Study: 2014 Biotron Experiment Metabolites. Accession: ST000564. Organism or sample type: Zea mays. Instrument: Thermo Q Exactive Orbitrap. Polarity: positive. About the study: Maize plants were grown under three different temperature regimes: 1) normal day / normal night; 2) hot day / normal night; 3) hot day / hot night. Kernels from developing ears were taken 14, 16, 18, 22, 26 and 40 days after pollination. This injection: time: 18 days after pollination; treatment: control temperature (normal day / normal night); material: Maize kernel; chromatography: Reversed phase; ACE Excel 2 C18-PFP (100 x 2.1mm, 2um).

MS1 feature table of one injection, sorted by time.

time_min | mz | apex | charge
6.66 | 204.0869 | 3.1e5 | -
6.68 | 102.0080 | 1.2e5 | -
6.68 | 142.0522 | 2.3e5 | -
6.70 | 100.0293 | 1.8e5 | -
6.70 | 226.0685 | 9.8e4 | -
6.72 | 232.1180 | 1.3e5 | -
6.74 | 220.1178 | 7.3e5 | 1
6.74 | 170.5628 | 2.1e5 | -
6.74 | 242.1002 | 1.7e5 | -
6.74 | 129.0550 | 8.0e4 | -
6.75 | 180.0634 | 5.6e5 | 1
6.75 | 150.0496 | 1.2e5 | -
6.76 | 89.5073 | 8.4e5 | -
6.76 | 139.5444 | 4.2e5 | -
6.76 | 112.0762 | 1.6e5 | -
6.77 | 203.1390 | 1.1e5 | -
6.77 | 128.0366 | 8.1e4 | -
6.77 | 216.0995 | 2.7e5 | -
6.78 | 99.0144 | 2.9e5 | -
6.79 | 77.9993 | 1.3e5 | -
6.79 | 110.5224 | 7.1e5 | -
6.80 | 233.6240 | 8.6e4 | -
6.82 | 194.1179 | 6.9e5 | 1
6.82 | 190.9930 | 5.7e5 | -
6.82 | 91.0252 | 2.0e5 | -
6.82 | 432.1285 | 9.7e4 | -
6.83 | 165.1137 | 9.9e4 | -
6.84 | 89.5074 | 9.7e5 | -
6.84 | 235.9623 | 1.0e5 | -
6.84 | 176.0743 | 9.8e4 | -
6.86 | 82.0229 | 3.2e5 | -
6.87 | 217.1049 | 5.8e5 | 1
6.87 | 70.0132 | 7.4e5 | -
6.87 | 240.1805 | 3.7e5 | -
6.88 | 70.0130 | 6.8e5 | -
6.88 | 94.5461 | 1.5e5 | -
6.89 | 83.5177 | 1.3e5 | -
6.90 | 123.0491 | 3.1e5 | -
6.90 | 102.0068 | 1.7e5 | -
6.91 | 91.0282 | 1.1e6 | -
6.92 | 184.4857 | 8.5e4 | -
6.94 | 70.0133 | 7.6e5 | -
6.94 | 89.5074 | 9.9e5 | -
6.94 | 164.9942 | 2.8e5 | -
6.94 | 94.5466 | 1.5e5 | -
6.94 | 111.0920 | 1.3e5 | -
6.94 | 126.0553 | 1.2e5 | -
6.95 | 126.1281 | 1.7e5 | -
6.95 | 173.6390 | 9.4e4 | -
6.95 | 113.0361 | 8.9e4 | -
6.96 | 162.0023 | 1.4e5 | -
6.97 | 181.0861 | 8.2e4 | -
6.99 | 171.9932 | 1.1e6 | -
6.99 | 89.5074 | 1.0e6 | -
6.99 | 70.0132 | 7.1e5 | -
6.99 | 123.0491 | 3.8e5 | -
6.99 | 210.1126 | 1.3e5 | -
6.99 | 123.0555 | 8.3e4 | -
6.99 | 102.0128 | 8.1e4 | -
6.99 | 112.5202 | 8.0e4 | -
7.02 | 94.5466 | 1.6e5 | -
7.02 | 163.9981 | 1.3e5 | -
7.04 | 89.5073 | 1.1e6 | -
7.04 | 123.0555 | 8.3e4 | -
7.05 | 112.5202 | 8.9e4 | -
7.07 | 82.0198 | 8.3e4 | -
7.08 | 97.5151 | 3.2e5 | -
7.10 | 91.5051 | 8.5e4 | -
7.11 | 116.5469 | 1.7e5 | -
7.11 | 122.0969 | 8.0e4 | -
7.12 | 91.0282 | 9.2e5 | -
7.12 | 181.0859 | 1.7e5 | -
7.12 | 112.5200 | 8.9e4 | -
7.13 | 102.0624 | 1.8e5 | -
7.13 | 113.0357 | 8.6e4 | -
7.14 | 91.0281 | 9.9e5 | -
7.14 | 128.0548 | 3.7e5 | -
7.14 | 130.0866 | 8.5e4 | -
7.15 | 102.0066 | 1.7e5 | -
7.15 | 158.4898 | 1.5e5 | -
7.16 | 180.1597 | 8.8e5 | -
7.16 | 134.0365 | 1.6e5 | -
7.16 | 89.5043 | 8.6e4 | -
7.16 | 384.1157 | 2.2e5 | -
7.16 | 208.1331 | 1.8e5 | 1
7.16 | 152.1282 | 1.3e5 | -
7.16 | 182.0521 | 9.3e4 | -
7.16 | 129.0550 | 8.1e4 | -
7.17 | 94.5461 | 1.5e5 | -
7.17 | 191.0573 | 1.2e5 | -
7.18 | 117.0915 | 2.0e5 | -
7.18 | 89.0606 | 1.6e5 | -
7.18 | 347.1312 | 6.6e5 | 1
7.19 | 261.1312 | 1.4e6 | 1
7.19 | 143.0398 | 3.0e5 | -
7.19 | 342.1760 | 2.4e5 | 1
7.19 | 102.0072 | 2.1e5 | -
7.19 | 94.5466 | 1.8e5 | -
7.19 | 210.5513 | 1.4e5 | -
7.19 | 284.2066 | 1.0e6 | 1
7.19 | 256.1757 | 1.8e5 | -
7.20 | 239.1491 | 4.0e5 | 1
7.20 | 83.5176 | 1.3e5 | -
7.21 | 70.0132 | 6.5e5 | -
7.21 | 112.5201 | 8.9e4 | -
7.22 | 227.9829 | 2.2e5 | -
7.22 | 183.0994 | 1.8e5 | -
7.22 | 130.0654 | 1.3e5 | -
7.23 | 114.0918 | 7.4e5 | 1
7.23 | 89.5073 | 1.2e6 | -
7.23 | 143.1069 | 1.7e5 | -
7.23 | 178.1227 | 1.7e5 | -
7.23 | 104.0090 | 8.5e4 | -
7.23 | 123.0554 | 8.0e4 | -
7.24 | 197.5443 | 4.9e5 | -
7.24 | 332.1334 | 1.7e5 | 1
7.24 | 337.0897 | 2.1e5 | 1
7.24 | 177.0311 | 1.8e5 | -
7.25 | 113.0360 | 1.0e5 | -
7.25 | 89.5072 | 1.2e6 | -
7.25 | 91.0281 | 1.0e6 | -
7.25 | 83.5176 | 1.5e5 | -
7.25 | 198.0459 | 8.9e4 | -
7.28 | 196.0970 | 8.0e4 | -
7.28 | 323.0735 | 1.5e5 | -
7.29 | 102.0621 | 2.2e5 | -
7.29 | 83.5176 | 1.2e5 | -
7.29 | 102.0083 | 1.2e5 | -
7.29 | 102.0124 | 1.1e5 | -
7.30 | 89.5073 | 1.2e6 | -
7.30 | 91.0281 | 9.9e5 | -
7.30 | 113.0359 | 1.2e5 | -
7.30 | 285.5598 | 9.0e4 | -
7.32 | 91.0252 | 1.6e5 | -
7.32 | 210.1097 | 1.5e5 | -
7.32 | 146.4997 | 1.0e5 | -
7.33 | 70.0132 | 6.4e5 | -
7.33 | 187.1078 | 9.1e4 | -
7.34 | 366.0793 | 9.3e4 | -
7.36 | 70.0132 | 5.7e5 | -
7.37 | 89.5073 | 1.2e6 | -
7.37 | 102.0615 | 2.5e5 | -
7.37 | 102.0066 | 1.5e5 | -
7.37 | 83.5176 | 1.5e5 | -
7.37 | 220.5468 | 8.3e4 | -
7.37 | 146.1178 | 4.8e5 | -
7.37 | 90.5075 | 1.7e5 | -
7.38 | 113.0360 | 1.1e5 | -
7.38 | 102.0124 | 1.1e5 | -
7.39 | 123.0554 | 8.2e4 | -
7.41 | 70.0132 | 6.1e5 | -
7.41 | 112.5201 | 9.3e4 | -
7.42 | 91.0282 | 1.1e6 | -
7.42 | 89.1081 | 1.1e5 | -
7.43 | 233.9664 | 8.1e4 | -
7.43 | 283.1756 | 2.4e5 | 1
7.43 | 148.0343 | 8.5e4 | -
7.44 | 305.1568 | 1.1e6 | 1
7.44 | 328.2325 | 5.5e5 | 1
7.44 | 300.2020 | 4.3e5 | 1
7.44 | 82.0199 | 9.5e4 | -
7.44 | 89.5042 | 8.8e4 | -
7.44 | 136.0621 | 1.3e5 | -
7.44 | 155.5049 | 1.2e5 | -
7.44 | 113.0360 | 1.1e5 | -
7.45 | 102.0070 | 2.4e5 | -
7.45 | 91.5051 | 1.1e5 | -
7.46 | 83.5176 | 1.3e5 | -
7.47 | 102.0121 | 1.2e5 | -
7.47 | 102.0549 | 9.0e4 | -
7.48 | 91.0282 | 9.5e5 | -
7.49 | 70.0131 | 6.2e5 | -
7.49 | 179.0031 | 1.0e5 | -
7.50 | 90.0089 | 8.4e4 | -
7.50 | 154.9903 | 8.9e5 | 1
7.50 | 218.9845 | 3.2e5 | -
7.50 | 225.1100 | 2.1e5 | -
7.51 | 192.1385 | 2.3e5 | -
7.51 | 123.0555 | 8.1e4 | -
7.52 | 94.5461 | 2.0e5 | -
7.53 | 149.0419 | 5.4e5 | -
7.53 | 89.5073 | 1.1e6 | -
7.53 | 70.0132 | 5.5e5 | -
7.54 | 102.0078 | 1.8e5 | -
7.54 | 208.0947 | 1.3e5 | -
7.54 | 169.5550 | 1.1e5 | -
7.54 | 102.0122 | 1.1e5 | -
7.56 | 89.5072 | 1.1e6 | -
7.56 | 102.0556 | 1.0e5 | -
7.56 | 82.0198 | 9.8e4 | -
7.57 | 113.0361 | 1.2e5 | -
7.57 | 208.0606 | 4.6e5 | 1
7.57 | 287.5364 | 8.8e4 | -
7.58 | 102.0564 | 9.7e4 | -
7.58 | 204.5339 | 2.0e5 | 2
7.58 | 130.5337 | 9.6e4 | -
7.59 | 233.0331 | 4.6e5 | 2
7.59 | 253.5466 | 3.2e5 | 2
7.59 | 213.5392 | 1.7e5 | -
7.59 | 454.0653 | 1.3e5 | 1
